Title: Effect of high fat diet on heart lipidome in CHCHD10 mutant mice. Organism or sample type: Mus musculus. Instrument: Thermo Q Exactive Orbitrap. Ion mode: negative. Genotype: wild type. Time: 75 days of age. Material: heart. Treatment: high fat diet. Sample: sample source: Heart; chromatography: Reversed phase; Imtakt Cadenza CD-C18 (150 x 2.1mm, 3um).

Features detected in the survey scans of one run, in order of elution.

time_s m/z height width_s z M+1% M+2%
126 217.053 7.7e4 5 - - -
126 249.062 6.5e4 8 - - -
126 279.990 6.4e4 6 - - -
126 392.120 6.3e4 6 - - -
126 462.174 6.3e4 6 - - -
126 541.173 5.7e4 6 - - -
126 264.016 5.6e4 6 - - -
126 431.141 4.3e4 7 - - -
126 518.070 4.1e4 7 - - -
126 453.143 4.1e4 7 - - -
126 667.070 3.7e4 8 - - -
127 231.032 3.1e5 7 - - -
127 363.111 2.4e5 6 - - -
127 474.044 2.2e5 7 1 14 -
127 273.050 1.4e5 6 - - -
127 408.097 1.3e5 7 - - -
127 384.116 1.1e5 7 - - -
127 458.070 1.1e5 6 - - -
127 274.034 9.4e4 7 - - -
127 342.088 9.2e4 8 - - -
127 230.035 7.6e4 7 - - -
127 245.048 7.5e4 6 - - -
127 341.080 7.5e4 7 - - -
127 242.076 5.9e4 7 - - -
127 386.114 5.8e4 8 - - -
127 321.064 5.6e4 7 - - -
127 247.063 5.4e4 5 - - -
127 347.078 5.3e4 6 - - -
127 601.115 4.9e4 9 - - -
127 381.075 4.9e4 4 - - -
127 291.036 4.7e4 6 - - -
127 346.091 4.6e4 6 - - -
127 320.116 4.0e4 6 - - -
127 330.118 3.9e4 5 - - -
127 218.982 3.8e4 9 - - -
127 316.121 3.7e4 5 - - -
128 276.077 3.0e5 7 1 15 36
128 359.125 2.7e5 9 1 25 -
128 201.038 2.1e5 7 - - -
128 343.118 1.3e5 8 - - -
128 785.154 6.2e4 18 - - -
128 254.080 4.8e4 7 - - -
128 221.012 4.7e4 9 - - -
128 349.095 4.5e4 7 - - -
128 357.106 4.0e4 6 - - -
129 331.084 1.7e5 7 - - -
129 560.276 5.8e4 8 - - -
129 330.088 4.4e4 8 - - -
130 277.123 6.6e4 10 - - -
130 324.145 6.2e4 10 - - -
130 616.292 3.8e4 8 - - -
132 323.099 3.5e5 10 1 13 -
132 269.044 3.0e5 8 - - -
132 261.135 1.4e5 8 - - -
132 233.067 9.9e4 10 - - -
132 271.041 8.5e4 11 - - -
132 279.072 8.4e4 10 - - -
135 298.943 7.5e4 6 - - -
135 514.285 7.0e4 10 1 31 -
138 659.396 6.4e4 7 1 37 -
138 314.123 4.0e4 26 - - -
139 356.220 4.1e4 7 - - -
139 345.110 4.1e4 17 - - -
141 492.179 4.2e4 11 1 38 -
142 329.115 2.2e5 10 1 17 -
145 464.183 7.1e4 23 1 29 -
146 341.115 1.2e5 11 1 18 -
150 376.970 4.9e4 11 - - -
153 301.122 3.6e4 18 - - -
155 242.177 1.1e5 11 1 17 -
156 313.120 2.0e5 28 - - -
156 497.168 5.2e4 22 1 32 -
159 447.135 9.5e4 10 1 22 -
162 329.234 3.4e5 10 1 21 2
162 376.177 9.0e4 9 1 24 -
168 283.111 6.8e4 10 1 15 -
168 476.184 5.5e4 15 1 33 -
169 327.218 1.5e5 12 1 21 3
177 267.114 5.3e4 11 1 23 -
190 581.242 1.6e5 10 1 38 -
193 511.226 4.0e4 11 1 22 -
196 410.222 5.4e5 7 1 23 33
196 464.277 1.3e5 10 1 26 -
196 466.016 5.6e4 92 - - -
198 785.475 2.2e5 7 1 50 38
198 499.260 1.8e5 10 1 27 -
198 472.223 6.2e4 10 1 23 -
199 488.239 7.6e4 12 1 36 -
204 267.197 3.9e4 12 1 21 -
205 581.268 4.6e4 12 1 37 -
207 329.048 4.7e5 8 1 11 7
207 375.053 1.7e5 8 1 14 7
207 392.043 1.2e5 7 1 13 6
207 365.024 8.6e4 10 1 17 41
212 581.242 3.5e5 12 1 34 7
217 243.197 4.9e4 13 1 18 -
218 267.115 5.1e4 11 1 18 -
218 432.297 3.9e4 13 1 28 -
225 431.185 3.7e5 9 1 22 3
225 448.175 1.7e5 9 1 21 4
225 421.156 1.3e5 9 1 21 33
227 311.223 1.7e5 38 1 20 -
232 213.150 4.5e4 11 1 16 -
234 225.186 5.1e4 10 1 19 -
235 297.153 4.8e5 17 1 17 5
235 563.257 1.2e5 10 1 26 -
235 561.242 4.3e4 11 1 36 -
238 350.126 9.8e4 9 1 11 -
238 583.284 4.5e4 10 1 27 -
239 537.242 1.0e5 11 1 22 -
244 269.213 1.0e5 14 1 20 -
244 458.313 7.5e4 14 1 24 -
249 390.241 1.0e5 10 1 26 -
255 405.205 5.0e4 11 1 28 -
256 581.242 1.3e5 10 1 35 8
256 643.290 5.6e4 10 1 32 -
259 568.269 2.3e5 10 1 31 6
260 309.208 5.8e4 16 1 18 -
262 539.257 1.7e5 11 1 26 2
262 295.228 1.0e5 14 1 22 -
262 609.299 6.2e4 10 1 27 -
265 484.329 8.8e4 14 1 28 -
266 304.915 3.7e4 122 - - -
267 687.278 5.5e4 9 1 46 -
270 239.166 1.1e5 9 1 15 -
270 544.269 6.9e4 9 1 27 -
272 396.147 1.1e5 21 1 21 6
273 595.290 1.1e5 10 1 29 11
275 309.175 9.9e4 9 1 15 -
275 215.166 8.2e4 9 1 12 -
275 379.157 7.2e4 24 - - -
276 279.164 9.3e4 9 1 13 -
277 555.274 7.8e4 7 1 29 10
278 315.255 6.9e4 10 1 17 -
278 645.306 4.1e4 9 1 34 -
280 589.273 1.0e5 10 1 29 -
281 227.202 4.0e4 9 1 19 -
285 562.316 6.1e4 12 1 37 -
289 421.228 1.7e5 9 1 25 5
289 531.274 6.4e4 7 1 27 -
291 381.205 1.5e5 11 1 16 -
293 353.201 6.6e4 9 1 19 -
296 563.257 1.7e5 11 1 31 -
297 271.228 2.1e5 13 1 18 -
297 460.329 1.4e5 12 1 30 -
298 507.273 3.4e5 8 1 28 6
298 315.254 5.8e4 10 1 20 -
301 552.310 1.4e5 7 1 32 4
301 512.300 8.6e4 10 1 26 -
301 764.282 4.3e4 10 - - -
302 680.319 4.1e5 8 1 32 8
302 629.322 2.3e5 8 1 35 10
302 664.304 2.2e5 8 1 33 10
302 485.069 1.7e5 7 1 23 10
302 602.303 1.2e5 8 1 38 35
302 621.305 1.1e5 7 1 32 10
302 748.307 9.6e4 10 1 39 -
302 742.290 8.7e4 8 1 47 13
302 732.291 8.3e4 8 1 34 -
302 696.293 7.1e4 7 - - -
302 697.311 5.9e4 8 1 40 -
302 241.181 5.8e4 11 - - -
302 397.227 5.2e4 7 1 22 -
302 758.261 4.5e4 7 1 37 88
302 810.278 4.4e4 10 1 40 -
302 548.065 4.3e4 8 - - -
302 670.291 4.0e4 7 1 35 35
303 591.289 3.4e5 8 1 32 6
303 233.155 1.1e5 106 1 21 -
303 253.218 4.9e4 8 1 19 -
305 386.238 2.1e5 9 1 19 -
308 570.285 3.7e4 11 - - -
309 393.172 1.2e5 23 1 26 -
310 410.162 1.3e5 24 - - -
311 303.233 1.1e5 10 1 25 -
311 653.303 1.1e5 10 1 35 -
311 492.334 5.3e4 7 - - -
313 407.221 2.8e5 10 1 21 3
313 295.228 2.0e5 12 1 22 -
313 507.273 1.6e5 8 1 27 -
314 640.302 1.2e5 8 1 34 -
314 644.238 1.1e5 8 1 32 -
314 578.302 9.6e4 8 1 31 35
314 654.237 9.3e4 7 1 37 -
314 724.307 8.0e4 7 1 41 -
314 718.290 5.3e4 8 - - -
314 672.293 5.3e4 8 - - -
314 520.271 4.3e4 10 - - -
314 625.231 3.9e4 8 - - -
314 624.203 3.7e4 6 1 38 -
315 592.266 5.3e5 7 1 29 8
315 656.319 3.3e5 8 1 32 8
315 640.327 2.0e5 8 1 41 9
315 605.322 1.9e5 8 1 31 -
315 609.257 1.8e5 8 1 29 -
315 622.256 1.4e5 8 1 25 -
315 660.254 1.4e5 7 1 27 -
315 528.310 1.1e5 10 1 31 -
315 1067.611 1.0e5 6 1 56 -
315 323.190 8.2e4 8 - - -
315 608.240 7.9e4 7 - - -
315 1049.566 7.0e4 5 1 56 -
315 582.237 6.5e4 7 1 22 25
315 850.471 6.0e4 6 1 33 -
315 722.224 5.4e4 7 1 35 -
315 708.290 4.8e4 7 - - -
315 1071.546 4.5e4 6 - - -
315 673.310 4.4e4 10 1 32 -
315 676.227 4.4e4 8 - - -
315 677.245 3.9e4 7 - - -
315 734.261 3.8e4 7 - - -
315 1091.612 3.8e4 6 - - -
315 728.242 3.7e4 7 1 24 -
316 486.344 5.1e5 12 1 27 4
316 538.315 2.5e5 13 1 33 -
316 293.177 2.2e5 41 - - -
316 327.180 8.8e4 23 - - -
317 554.331 8.6e4 13 1 29 -
319 611.314 1.1e5 9 - - -
320 565.273 2.7e5 11 1 24 -
321 241.181 2.3e5 7 1 15 -
321 648.293 7.4e4 8 - - -
321 694.290 7.4e4 8 1 31 -
321 279.233 5.6e4 8 - - -
321 768.294 4.3e4 7 - - -
322 632.319 4.4e5 8 1 31 7
322 581.321 3.4e5 7 1 25 5
322 504.310 2.0e5 8 1 34 -
322 616.303 1.8e5 8 - - -
322 700.306 1.4e5 8 - - -
322 554.303 1.3e5 7 1 37 26
322 235.926 1.1e5 6 - - -
322 291.161 7.6e4 18 1 19 -
322 684.290 6.9e4 7 1 24 -
322 649.311 6.2e4 8 - - -
322 1083.664 4.9e4 5 1 44 -
322 710.261 4.8e4 7 - - -
322 1043.613 4.5e4 8 1 62 -
322 762.277 3.6e4 8 1 42 -
323 231.932 3.3e5 6 - - -
323 249.978 1.4e5 6 - - -
323 390.871 8.5e4 6 - - -
323 369.220 4.3e4 10 - - -
323 709.254 4.2e4 6 - - -
324 557.288 5.7e4 6 1 31 -
326 682.334 5.4e4 8 1 30 -
326 630.237 3.7e4 6 - - -
327 568.266 2.4e5 7 1 27 -
327 790.540 1.4e5 10 - - -
327 616.327 1.2e5 7 1 38 -
327 766.540 1.1e5 11 1 39 -
327 585.257 9.9e4 7 1 25 -
327 885.551 6.2e4 11 1 45 -
327 636.256 4.4e4 8 - - -
327 433.236 4.1e4 11 - - -
328 620.261 1.6e5 7 1 30 -
328 450.263 9.2e4 7 1 25 -
328 637.253 7.2e4 7 1 42 -
328 598.256 4.7e4 7 - - -
328 650.251 3.9e4 10 - - -
328 688.250 3.8e4 7 1 46 -
329 367.216 7.2e4 7 - - -
330 512.360 1.3e5 11 1 29 -
330 323.259 1.3e5 11 1 27 -
332 267.197 2.7e5 7 1 16 -
332 637.330 2.5e5 10 1 30 6
332 653.302 1.8e5 7 1 45 9
333 591.288 3.7e5 10 1 30 5
333 571.289 3.3e5 7 1 25 5
333 948.373 1.1e5 11 1 35 16
334 632.319 4.6e5 8 1 32 8
334 581.322 2.9e5 8 1 31 6
334 319.228 2.0e5 7 1 24 -
334 504.310 1.8e5 8 1 29 -
334 616.303 1.3e5 8 - - -
334 544.267 8.3e4 7 1 22 -
334 649.312 7.9e4 8 1 27 -
334 648.293 7.2e4 8 - - -
334 684.290 6.8e4 7 - - -
334 622.290 6.2e4 6 - - -
334 716.281 3.9e4 8 - - -
334 762.277 3.9e4 8 1 39 -
334 592.326 3.6e4 6 - - -
334 1083.665 3.6e4 6 - - -
335 526.295 4.1e5 7 1 29 -
335 700.307 1.4e5 8 1 34 -
335 554.302 1.1e5 8 1 38 39
335 496.269 9.6e4 8 1 22 -
335 694.290 6.8e4 8 1 36 -
335 594.282 4.7e4 7 - - -
335 411.243 4.6e4 8 - - -
335 642.342 4.0e4 6 1 62 -
336 546.286 1.9e5 6 1 22 -
336 519.267 6.4e4 6 - - -
336 483.274 6.0e4 7 - - -
336 293.213 5.4e4 14 - - -
338 528.274 4.6e5 7 1 30 5
338 520.270 5.2e4 10 - - -
338 596.262 4.2e4 7 - - -
339 526.316 9.3e4 7 1 26 -
339 635.276 6.0e4 8 1 31 -
340 407.188 1.6e5 18 1 26 -
341 590.348 3.7e5 8 1 30 7
341 362.238 3.2e5 7 1 21 4
341 424.178 1.5e5 19 1 22 -
341 617.304 1.4e5 10 1 30 -
341 801.986 1.2e5 7 1 18 -
341 663.346 6.2e4 8 1 42 -
341 475.176 4.4e4 19 1 33 -
341 658.335 3.9e4 10 1 45 -
342 597.306 2.7e5 7 1 31 7
342 682.335 7.5e4 7 1 27 -
342 784.995 5.1e4 7 - - -
344 544.267 9.5e4 9 1 29 -
345 337.206 5.8e4 9 1 21 -
345 522.285 5.1e4 11 1 30 -
345 577.277 4.7e4 9 1 34 -
346 643.320 3.4e5 10 1 43 9
346 554.289 1.7e5 7 1 30 -
346 504.274 8.7e4 7 1 29 -
347 250.145 8.5e4 11 1 18 -
347 307.195 4.7e4 7 - - -
347 468.334 3.9e4 7 - - -
349 551.261 1.1e5 7 - - -
349 279.233 7.8e4 9 1 19 -
349 661.292 5.9e4 10 1 33 -
349 568.250 3.9e4 6 - - -
349 559.376 3.7e4 7 - - -
350 950.389 1.0e5 12 1 46 21
350 552.332 4.3e4 10 1 42 -
351 388.253 2.7e5 7 1 23 4
351 417.211 3.9e4 29 1 34 -
352 255.233 1.1e5 9 1 20 -
352 444.334 5.8e4 9 1 29 -
352 502.295 5.5e4 7 1 29 -
353 243.197 1.6e5 7 1 16 -
353 594.283 8.1e4 6 1 22 -
356 480.310 8.9e4 8 - - -
357 608.320 2.3e5 7 1 25 -
357 557.322 1.4e5 7 - - -
357 295.228 1.2e5 10 1 19 -
357 676.307 7.3e4 7 1 35 -
357 535.305 6.7e4 7 1 34 -
357 530.303 5.7e4 7 1 25 29
357 381.232 4.2e4 7 - - -
358 473.283 3.8e5 7 1 32 6
360 619.320 2.2e5 13 1 35 -
360 623.166 5.0e4 8 1 42 54
360 495.267 3.7e4 7 - - -
360 471.323 3.6e4 8 - - -
361 522.286 9.2e4 10 1 32 -
361 538.337 8.8e4 7 1 29 -
361 594.342 5.2e4 7 1 32 -
361 976.405 4.3e4 11 1 63 -
362 409.237 5.0e5 11 1 20 4
362 281.249 2.9e5 7 1 18 -
362 616.363 2.5e5 7 1 35 6
362 470.349 1.6e5 7 1 25 -
362 608.357 6.1e4 7 1 56 -
363 554.290 9.3e4 8 1 29 -
363 477.224 5.3e4 7 1 23 -
364 556.347 6.2e4 7 1 29 -
364 642.383 3.7e4 6 - - -
364 563.362 3.6e4 6 - - -
366 488.360 2.2e5 9 1 32 -
366 651.326 6.2e4 7 1 30 -
366 686.305 4.9e4 6 - - -
366 770.310 4.4e4 5 - - -
367 634.334 4.3e5 7 1 33 7
367 299.259 3.0e5 11 1 19 -
367 583.337 2.4e5 8 - - -
367 506.325 1.4e5 8 1 24 -
367 702.322 1.4e5 6 - - -
367 618.318 1.1e5 7 - - -
367 556.318 1.1e5 7 - - -
367 575.397 7.9e4 8 - - -
367 696.306 5.2e4 9 - - -
367 719.314 4.1e4 6 - - -
368 1061.679 1.7e5 8 1 62 -
368 695.995 4.0e4 40 - - -
369 693.295 1.4e5 9 1 27 -
369 1129.667 6.3e4 6 1 89 -
369 761.282 6.2e4 8 - - -
369 677.279 5.5e4 12 - - -
369 812.282 5.0e4 10 - - -
369 821.230 4.6e4 7 - - -
369 572.301 3.9e4 7 - - -
369 683.266 3.6e4 8 - - -
370 624.292 3.0e5 9 - - -
370 598.289 2.3e5 8 - - -
370 1052.654 2.2e5 7 1 56 23
370 685.253 1.9e5 7 1 57 -
370 660.290 1.9e5 9 1 41 -
370 452.278 1.8e5 7 - - -
370 692.280 1.7e5 9 - - -
370 460.283 1.5e5 8 1 27 -
370 1120.638 1.4e5 7 1 52 -
370 841.389 9.5e4 8 - - -
370 407.221 8.6e4 9 - - -
370 728.277 8.4e4 8 1 18 -
